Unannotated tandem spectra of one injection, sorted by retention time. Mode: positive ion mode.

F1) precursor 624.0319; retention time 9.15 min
n,m/z,RA
1,269.935,0.011
2,289.941,0.014
3,331.952,0.020
4,351.960,0.016
5,393.970,0.036
6,413.976,0.021
7,415.971,0.023
8,455.985,0.028
9,457.983,0.010
10,475.992,0.028
11,477.988,0.054
12,540.005,0.140
13,541.008,0.023
14,558.015,0.051
15,622.029,1.000
16,624.033,0.031

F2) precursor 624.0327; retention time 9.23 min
n,m/z,RA
1,289.943,0.012
2,290.926,0.012
3,331.954,0.021
4,351.961,0.016
5,353.955,0.014
6,393.969,0.036
7,413.977,0.024
8,415.971,0.020
9,455.984,0.026
10,457.981,0.011
11,475.992,0.039
12,477.988,0.068
13,478.983,0.011
14,540.004,0.155
15,541.007,0.013
16,558.013,0.054
17,622.028,1.000
18,624.032,0.029

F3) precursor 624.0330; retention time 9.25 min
n,m/z,RA
1,269.935,0.011
2,289.941,0.011
3,331.953,0.025
4,351.960,0.013
5,353.955,0.014
6,393.970,0.042
7,413.976,0.022
8,415.972,0.019
9,455.987,0.033
10,457.984,0.011
11,475.993,0.039
12,477.989,0.054
13,540.005,0.152
14,541.006,0.020
15,558.015,0.047
16,622.029,1.000
17,624.032,0.022

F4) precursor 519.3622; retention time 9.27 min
n,m/z,RA
1,45.913,0.085
2,127.077,0.086
3,130.065,0.085
4,138.069,0.086
5,158.909,0.085
6,168.058,0.086
7,169.072,0.095
8,184.075,0.129
9,227.133,0.096
10,237.126,0.094
11,311.976,0.096
12,346.795,0.087
13,370.998,0.085
14,380.294,0.085
15,423.236,0.106
16,439.989,0.090
17,507.621,0.098
18,519.364,1.000

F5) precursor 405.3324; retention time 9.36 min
n,m/z,RA
1,109.096,0.088
2,187.140,0.084
3,189.004,0.087
4,189.132,0.088
5,206.938,0.085
6,222.955,0.088
7,223.038,0.085
8,243.173,0.081
9,245.095,0.083
10,289.867,0.091
11,333.153,0.095
12,339.219,0.249
13,340.220,0.091
14,357.227,0.083
15,360.328,0.087
16,371.817,0.083
17,403.316,0.104
18,405.333,1.000

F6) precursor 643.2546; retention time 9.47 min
n,m/z,RA
1,104.017,0.027
2,182.012,0.026
3,220.047,0.027
4,283.250,0.031
5,330.067,0.029
6,357.124,0.027
7,393.166,0.027
8,396.794,0.030
9,404.157,0.026
10,426.203,0.025
11,434.127,0.033
12,469.923,0.025
13,477.684,0.025
14,598.990,0.031
15,621.272,0.030
16,623.270,0.041
17,640.219,0.027
18,643.254,1.000

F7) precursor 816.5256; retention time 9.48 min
n,m/z,RA
1,183.910,0.040
2,184.062,1.000
3,185.063,0.127
4,186.062,0.045
5,204.066,0.041
6,276.068,0.043
7,293.167,0.042
8,407.303,0.040
9,448.297,0.042
10,467.195,0.043
11,470.694,0.040
12,621.271,0.045
13,643.260,0.054
14,656.460,0.041
15,779.506,0.043
16,797.366,0.047
17,814.380,0.061
18,816.536,0.106

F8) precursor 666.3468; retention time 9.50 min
n,m/z,RA
1,161.999,0.087
2,162.093,0.087
3,169.994,0.088
4,188.014,0.094
5,195.053,0.084
6,213.927,0.107
7,353.205,0.092
8,386.256,0.100
9,459.343,0.087
10,475.980,0.090
11,565.236,0.171
12,621.291,1.000
13,621.692,0.098
14,622.012,0.982
15,622.296,0.360
16,623.013,0.176
17,623.301,0.220
18,624.317,0.094

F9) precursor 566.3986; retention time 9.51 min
n,m/z,RA
1,98.980,0.082
2,155.006,0.094
3,160.948,0.086
4,173.017,0.100
5,211.189,0.080
6,236.165,0.082
7,236.223,0.085
8,264.260,0.082
9,268.028,0.094
10,311.115,0.081
11,394.393,0.095
12,421.680,0.090
13,425.386,1.000
14,426.389,0.419
15,427.393,0.118
16,442.833,0.082
17,459.135,0.082
18,470.047,0.080

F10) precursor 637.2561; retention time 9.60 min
n,m/z,RA
1,147.105,0.067
2,148.108,0.026
3,227.028,0.026
4,239.029,0.045
5,295.085,0.036
6,336.998,0.377
7,338.000,0.051
8,393.056,0.398
9,394.059,0.087
10,395.057,0.033
11,469.083,0.052
12,525.139,0.350
13,526.142,0.103
14,581.198,1.000
15,581.279,0.025
16,582.201,0.381
17,583.204,0.057
18,637.254,0.271

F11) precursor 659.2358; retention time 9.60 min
n,m/z,RA
1,100.111,0.023
2,127.981,0.019
3,140.056,0.019
4,153.076,0.019
5,184.063,0.038
6,198.017,0.020
7,261.985,0.021
8,310.135,0.032
9,324.152,0.028
10,337.002,0.019
11,381.267,0.024
12,393.056,0.024
13,581.196,0.024
14,582.201,0.031
15,583.204,0.033
16,584.204,0.019
17,639.271,0.026
18,659.234,1.000

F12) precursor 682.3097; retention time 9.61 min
n,m/z,RA
1,147.103,0.116
2,197.065,0.167
3,211.043,0.139
4,240.028,0.131
5,336.997,0.186
6,338.000,0.127
7,393.060,0.225
8,394.056,0.137
9,469.079,0.098
10,525.136,0.348
11,526.138,0.329
12,527.148,0.106
13,581.197,0.950
14,582.200,1.000
15,583.205,0.622
16,637.258,0.588
17,638.258,0.809
18,639.261,0.434

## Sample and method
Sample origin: Homo sapiens
Acquired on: maXis
Method: organic extract, maXis
Material: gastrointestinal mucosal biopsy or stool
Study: Human dataset
Tags: Human, Gastrointestinal tract
Repository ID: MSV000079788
